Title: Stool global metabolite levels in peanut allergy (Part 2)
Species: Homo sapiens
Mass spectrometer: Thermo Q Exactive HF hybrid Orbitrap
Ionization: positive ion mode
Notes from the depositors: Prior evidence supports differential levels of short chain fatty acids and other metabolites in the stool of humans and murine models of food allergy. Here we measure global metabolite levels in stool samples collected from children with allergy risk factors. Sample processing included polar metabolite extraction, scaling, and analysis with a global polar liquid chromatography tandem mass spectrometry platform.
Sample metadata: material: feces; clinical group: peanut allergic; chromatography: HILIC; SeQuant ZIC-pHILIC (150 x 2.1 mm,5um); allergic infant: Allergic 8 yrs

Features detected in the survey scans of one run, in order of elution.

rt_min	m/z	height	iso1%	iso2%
11.24	347.1573	6.7e5	17	-
11.24	203.0517	1.6e5	-	-
11.24	466.1685	1.5e5	-	-
11.26	259.1392	7.1e5	14	-
11.26	229.1305	5.3e5	-	-
11.26	415.2098	3.2e5	32	-
11.26	260.0753	2.6e5	-	-
11.26	276.1455	2.2e5	-	-
11.26	341.1691	1.4e5	-	-
11.28	178.1078	8.4e5	-	-
11.28	131.0820	5.3e5	-	-
11.28	262.1295	5.1e5	15	-
11.28	415.2058	3.2e5	33	-
11.28	213.0987	2.7e5	-	-
11.28	203.0535	2.7e5	-	-
11.28	270.1796	2.7e5	-	-
11.28	90.0640	2.2e5	-	-
11.28	244.2030	1.6e5	-	-
11.28	345.1788	1.5e5	-	-
11.28	333.1751	1.5e5	-	-
11.28	341.1723	1.4e5	-	-
11.28	247.0914	1.3e5	-	-
11.31	259.1410	8.7e5	11	30
11.31	190.1077	7.6e5	-	-
11.31	148.0430	7.5e5	-	-
11.31	88.0400	3.9e5	-	-
11.31	261.1433	3.5e5	-	-
11.31	241.0830	3.4e5	-	-
11.31	146.0817	3.3e5	-	-
11.31	231.1463	2.7e5	-	-
11.31	260.0777	2.5e5	-	-
11.31	231.1441	2.4e5	-	-
11.31	394.1479	2.3e5	28	-
11.31	117.0665	1.8e5	-	-
11.31	239.1400	1.7e5	-	-
11.31	333.1785	1.6e5	-	-
11.31	102.0918	1.5e5	-	-
11.31	224.0564	1.4e5	-	-
11.31	90.0868	1.3e5	-	-
11.33	203.1030	2.0e5	-	-
11.33	291.1564	1.6e5	-	-
11.33	239.1490	1.6e5	-	-
11.33	144.0659	1.6e5	-	-
11.33	244.2007	1.5e5	-	-
11.33	345.1751	1.4e5	-	-
11.35	90.0405	6.5e5	-	-
11.35	280.1378	5.5e5	-	-
11.35	241.0807	3.3e5	-	-
11.35	220.0808	2.3e5	17	-
11.35	270.1824	2.3e5	24	-
11.35	194.1030	1.8e5	-	-
11.35	75.0270	1.7e5	-	-
11.35	239.1514	1.6e5	-	-
11.35	214.0911	1.6e5	-	-
11.37	192.0874	1.7e5	-	-
11.37	184.0607	1.5e5	-	-
11.40	89.1080	9.4e5	-	-
11.40	234.1343	9.1e5	-	-
11.40	213.0991	2.9e5	-	-
11.40	190.0233	2.3e5	-	-
11.40	258.1573	1.7e5	-	-
11.43	135.1020	5.9e5	-	-
11.43	280.1401	4.8e5	13	-
11.43	274.1406	4.3e5	17	-
11.43	364.1694	3.5e5	17	28
11.43	255.0964	3.2e5	-	-
11.43	150.0763	3.0e5	-	-
11.43	280.1200	2.6e5	-	-
11.43	280.1226	2.5e5	-	-
11.43	252.1063	2.2e5	-	-
11.43	182.0452	1.9e5	-	-
11.43	291.1535	1.7e5	-	-
11.43	256.0940	1.5e5	-	-
11.43	198.0965	1.4e5	-	-
11.45	160.1335	7.9e5	-	-
11.45	146.1181	4.1e5	-	-
11.45	90.0709	3.8e5	-	-
11.45	255.0987	3.5e5	-	-
11.45	171.1495	3.1e5	-	-
11.45	364.1730	2.8e5	21	-
11.45	252.1089	2.8e5	-	-
11.45	176.1283	2.2e5	-	-
11.45	146.0818	2.1e5	-	-
11.45	121.0694	2.0e5	-	-
11.45	198.0978	1.8e5	-	-
11.45	184.0611	1.8e5	-	-
11.45	203.1035	1.8e5	-	-
11.45	84.0812	1.7e5	-	-
11.45	258.1548	1.7e5	-	-
11.45	192.0861	1.5e5	-	-
11.45	256.0913	1.4e5	-	-
11.45	102.0920	1.4e5	-	-
11.47	130.0866	2.8e5	-	-
11.47	266.1247	2.4e5	-	-
11.47	148.0737	1.6e5	-	-
11.50	169.0588	5.2e5	-	-
11.50	220.0818	5.1e5	-	-
11.50	169.0975	4.9e5	-	-
11.50	219.0982	4.2e5	-	-
11.50	131.0536	4.1e5	-	-
11.50	180.0871	3.0e5	-	-
11.50	227.0733	2.4e5	-	-
11.50	144.1024	2.3e5	-	-
11.50	236.1482	2.0e5	-	-
11.50	286.1522	1.9e5	-	-
11.50	236.1503	1.8e5	-	-
11.50	129.1026	1.7e5	-	-
11.52	196.0816	7.2e5	-	-
11.52	139.0182	3.9e5	-	-
11.52	171.1131	3.1e5	-	-
11.52	219.0965	3.0e5	-	-
11.52	84.0814	2.6e5	-	-
11.52	303.1394	1.7e5	-	-
11.52	267.0987	1.7e5	-	-
11.52	101.0715	1.6e5	-	-
11.54	144.9825	4.1e5	-	-
11.54	147.0442	2.5e5	-	-
11.54	253.1168	1.9e5	-	-
11.54	267.0965	1.5e5	-	-
11.57	130.0868	2.8e5	-	-
11.57	189.0764	2.7e5	-	-
11.57	160.1084	2.6e5	-	-
11.57	90.0919	2.1e5	-	-
11.57	166.0867	1.6e5	-	-
11.57	310.1483	1.6e5	-	-
11.57	172.0973	1.6e5	-	-
11.57	189.1717	1.5e5	-	-
11.61	218.0666	6.0e5	-	-
11.61	176.0687	6.0e5	-	-
11.61	175.0305	5.1e5	-	-
11.61	274.1383	4.0e5	-	-
11.61	264.1452	3.5e5	-	-
11.61	389.1894	3.5e5	-	-
11.61	175.1143	3.4e5	-	-
11.61	277.1380	2.9e5	-	-
11.61	336.1664	2.8e5	-	-
11.61	86.0970	2.0e5	-	-
11.61	147.0451	1.7e5	-	-
11.61	147.1095	1.7e5	-	-
11.61	252.1449	1.4e5	-	-
11.63	202.0713	6.9e5	-	-
11.63	264.1428	3.9e5	-	-
11.63	277.1405	3.1e5	-	-
11.63	171.1496	3.0e5	-	-
11.63	389.1931	2.7e5	-	-
11.63	204.0874	2.7e5	-	-
11.63	160.0971	2.2e5	-	-
11.63	234.1075	1.9e5	-	-
11.63	90.0921	1.7e5	-	-
11.63	173.0925	1.7e5	-	-
11.63	156.0657	1.5e5	-	-
11.63	308.1451	1.4e5	-	-
11.66	157.0611	6.5e5	-	-
11.66	333.1393	3.2e5	-	-
11.66	352.1615	2.9e5	-	-
11.66	333.1427	2.6e5	-	-
11.66	169.1340	2.5e5	-	-
11.66	292.1371	2.1e5	23	-
11.66	278.1234	1.5e5	-	-
11.66	288.1187	1.4e5	-	-
11.66	148.0367	1.4e5	-	-
11.66	129.0664	1.3e5	-	-
11.69	175.0293	5.9e5	-	-
11.69	113.0004	4.0e5	-	-
11.69	117.0663	2.7e5	-	-
11.69	130.0232	2.2e5	-	-
11.69	208.1171	2.0e5	-	-
11.69	169.1333	1.8e5	-	-
11.69	115.0870	1.8e5	-	-
11.69	290.0468	1.8e5	-	-
11.69	135.0847	1.7e5	-	-
11.69	225.0862	1.7e5	-	-
11.69	247.0917	1.4e5	-	-
11.71	175.1131	5.3e5	-	-
11.71	148.1257	4.5e5	-	-
11.71	329.1690	3.9e5	-	-
11.71	291.1169	3.4e5	-	-
11.71	158.0812	3.1e5	-	-
11.71	266.1067	3.0e5	-	-
11.71	157.0974	2.6e5	-	-
11.71	277.1209	2.6e5	-	-
11.71	131.0342	2.4e5	-	-
11.71	248.0596	2.1e5	-	-
11.71	245.1118	1.9e5	-	-
11.71	250.0808	1.6e5	-	-
11.71	146.9809	1.6e5	-	-
11.71	344.1689	1.5e5	-	-
11.71	144.1024	1.5e5	-	-
11.74	280.1010	7.2e5	-	-
11.74	176.0919	6.4e5	-	-
11.74	291.1195	4.8e5	10	-
11.74	248.1138	3.4e5	16	-
11.74	162.1129	2.7e5	-	-
11.74	147.6665	2.2e5	-	-
11.74	72.0451	2.1e5	-	-
11.74	148.4560	2.1e5	-	-
11.74	295.1121	2.0e5	-	-
11.74	359.1467	1.8e5	-	-
11.74	197.0533	1.6e5	-	-
11.74	303.1654	1.4e5	-	-
11.74	208.1189	1.4e5	-	-
11.76	171.0766	8.1e5	-	-
11.76	280.1035	6.7e5	10	-
11.76	170.0424	6.7e5	-	-
11.76	250.1636	4.0e5	-	-
11.76	352.1581	3.8e5	-	-
11.76	133.0611	3.3e5	-	-
11.76	336.1634	3.3e5	-	-
11.76	170.5902	2.9e5	-	-
11.76	173.0560	2.9e5	-	-
11.76	220.0821	2.8e5	-	-
11.76	344.1466	2.6e5	23	-
11.76	148.4883	2.6e5	-	-
11.76	371.1827	2.4e5	-	-
11.76	85.0289	1.8e5	-	-
11.76	308.1322	1.7e5	-	-
11.76	214.0911	1.6e5	-	-
11.76	273.1554	1.6e5	-	-
11.76	249.1071	1.4e5	-	-
11.79	270.1344	9.3e5	17	56
11.79	248.1115	5.2e5	11	-
11.79	147.6332	5.2e5	-	-
11.79	148.4897	4.5e5	-	-
11.79	344.1430	4.1e5	15	-
11.79	147.9954	3.8e5	-	-
11.79	266.1043	3.5e5	-	-
11.79	152.1283	3.1e5	-	-
11.79	371.1786	2.9e5	-	-
11.79	192.0243	2.1e5	-	-
11.79	248.0573	1.8e5	-	-
11.79	290.2250	1.7e5	-	-
11.79	130.0771	1.7e5	-	-
11.79	222.0796	1.5e5	-	-
11.79	387.1757	1.5e5	-	-
11.79	226.0817	1.3e5	-	-
11.81	270.1322	8.4e5	19	61
11.81	118.1092	7.6e5	-	-
11.81	118.0628	6.9e5	-	-
11.81	148.0792	5.3e5	-	-
11.81	250.1657	3.8e5	-	-
11.81	333.1751	2.2e5	-	-
11.81	148.0821	2.0e5	-	-
11.81	112.9998	1.6e5	-	-
11.81	141.0660	1.6e5	-	-
11.81	90.0709	1.6e5	-	-
11.81	146.1179	1.5e5	-	-
11.81	158.0448	1.4e5	-	-
11.84	387.1771	2.0e5	-	-
11.84	256.0802	2.0e5	-	-
11.84	163.1331	1.9e5	-	-
11.84	249.1094	1.6e5	-	-
11.84	264.1451	1.3e5	-	-
11.86	190.0717	2.4e5	-	-
11.86	220.0806	1.8e5	-	-
11.86	142.0501	1.4e5	-	-
11.86	226.0829	1.3e5	-	-
11.88	434.1869	8.8e5	18	-
11.88	258.1548	2.9e5	-	-
11.88	161.0926	2.8e5	-	-
11.88	118.3920	2.7e5	-	-
11.88	118.0397	2.3e5	-	-
11.88	171.1496	2.1e5	-	-
11.88	176.1113	2.0e5	-	-
11.88	165.0886	2.0e5	-	-
11.88	180.1232	2.0e5	-	-
11.88	273.1093	1.7e5	-	-
11.88	83.0497	1.6e5	-	-
11.88	192.0248	1.4e5	-	-
11.88	330.1754	1.3e5	-	-
11.90	188.0557	9.0e5	-	-
11.90	91.0591	2.2e5	-	-
11.90	196.0825	2.0e5	-	-
11.90	323.1510	1.7e5	-	-
11.90	114.0553	1.7e5	-	-
11.90	205.0818	1.4e5	-	-
11.92	154.0746	3.0e5	-	-
11.92	212.1765	2.2e5	-	-
11.92	258.1570	2.2e5	-	-
11.92	176.0752	2.1e5	-	-
11.92	139.0175	2.0e5	-	-
11.92	142.0866	1.9e5	-	-
11.92	289.1496	1.5e5	-	-
11.92	239.0817	1.4e5	-	-
11.92	100.0582	1.3e5	-	-
11.92	261.1077	1.3e5	-	-
11.95	119.0838	6.5e5	7	-
11.95	118.0994	3.7e5	-	-
11.95	256.0821	1.6e5	-	-
11.95	117.8060	1.5e5	-	-
11.95	118.3683	1.3e5	-	-
11.97	203.1147	6.1e5	-	-
11.97	118.0734	3.2e5	-	-
11.97	118.0405	3.1e5	-	-
11.99	162.0765	8.0e5	-	-
11.99	285.1431	7.9e5	26	-
11.99	329.1718	5.0e5	-	-
11.99	117.7821	3.0e5	21	-
11.99	176.1288	1.9e5	-	-
11.99	101.0420	1.8e5	-	-
11.99	289.1521	1.4e5	-	-
11.99	435.1961	1.4e5	-	-
11.99	149.0444	1.4e5	-	-
12.02	285.1454	7.7e5	14	-
12.02	180.1237	2.7e5	-	-
12.02	204.0973	1.5e5	-	-
12.02	187.1810	1.4e5	-	-
12.02	83.0499	1.4e5	-	-
12.04	118.1106	6.7e5	-	-
12.04	314.1806	4.5e5	17	-
12.04	147.0769	3.5e5	-	-
12.04	354.2004	3.1e5	19	-
12.04	149.0450	1.8e5	-	-
12.04	76.0280	1.5e5	-	-
12.04	116.0346	1.4e5	-	-
12.04	275.1334	1.4e5	-	-
12.06	236.1498	9.2e5	9	-
12.06	300.1427	4.7e5	28	23
12.06	139.0557	3.5e5	-	-
12.06	241.0828	3.3e5	19	-
12.06	266.1221	2.0e5	-	-
12.06	250.1296	1.7e5	-	-
12.06	192.1238	1.7e5	-	-
12.06	76.0518	1.5e5	-	-
12.08	241.0806	4.3e5	14	-
12.08	314.1835	3.6e5	19	-
12.08	300.1454	3.4e5	-	-
12.08	354.2040	2.6e5	23	-
12.08	117.0665	2.5e5	-	-
12.08	136.0972	2.3e5	-	-
12.08	79.0437	1.8e5	-	-
12.08	266.1122	1.8e5	-	-
12.08	250.1273	1.5e5	-	-
12.08	171.0269	1.5e5	-	-
12.10	118.0641	6.1e5	-	-
12.10	260.1230	5.5e5	11	-
12.10	260.1251	5.0e5	13	-
12.10	88.0399	4.5e5	-	-
12.10	255.1349	3.5e5	17	-
12.10	255.1326	3.1e5	19	-
12.10	266.1246	2.1e5	-	-
12.10	252.0990	1.8e5	-	-
12.10	162.1128	1.5e5	-	-
12.10	252.1090	1.3e5	-	-
12.13	139.0182	3.8e5	-	-
12.13	266.1147	2.3e5	-	-
12.13	150.0766	2.0e5	-	-
12.13	76.0522	1.5e5	-	-
12.13	141.0663	1.4e5	-	-
12.15	280.1380	4.8e5	-	-
12.15	268.1391	4.3e5	-	-
12.15	118.0626	3.6e5	-	-
12.17	107.0535	2.3e5	-	-
12.17	252.0964	1.6e5	-	-
12.19	268.1413	6.2e5	8	-
12.19	139.0182	5.3e5	-	-
12.19	147.0769	1.9e5	-	-
12.21	280.1389	8.0e5	8	-
12.21	206.1028	4.5e5	-	-
12.21	144.9826	3.6e5	-	-
12.21	276.1652	2.4e5	-	-
12.21	165.0885	2.0e5	-	-
12.21	159.1496	1.7e5	-	-
12.21	102.1282	1.5e5	-	-
12.24	249.1089	5.2e5	11	-
12.24	276.1679	2.3e5	-	-
12.24	212.1749	2.2e5	-	-
12.26	176.0621	5.0e5	9	26
12.26	315.1534	4.5e5	18	-
12.28	176.1460	6.3e5	7	-
12.28	351.2000	5.1e5	15	-
12.28	315.1563	4.7e5	18	-
12.28	249.1071	4.4e5	10	-
12.28	214.0589	2.0e5	-	-
12.28	114.0554	1.7e5	-	-
12.28	275.1726	1.3e5	-	-
12.31	351.1969	6.3e5	13	-
12.31	373.1824	2.9e5	8	7
12.31	373.1787	2.8e5	8	7
12.31	259.0936	1.9e5	-	-
12.31	191.1541	1.9e5	-	-
12.31	190.1078	1.7e5	-	-
12.31	171.1495	1.7e5	-	-
12.31	185.1144	1.6e5	-	-
12.31	115.0870	1.5e5	-	-
12.31	175.5491	1.4e5	-	-
12.31	256.6197	1.3e5	43	-
12.33	388.1618	1.8e5	-	-
12.33	175.1087	1.5e5	-	-
12.35	70.0659	2.7e5	-	-
12.37	133.0977	1.8e5	-	-
12.39	176.0604	6.0e5	-	-
12.39	201.1600	5.4e5	13	-
12.39	136.0972	4.2e5	-	-
12.39	199.0885	2.6e5	-	-
12.39	234.0769	2.6e5	-	-
12.39	388.1580	1.9e5	-	-
12.39	214.0912	1.4e5	-	-
12.41	247.1285	8.6e5	6	-
12.41	160.0971	4.7e5	-	-
12.41	189.0985	4.4e5	-	-
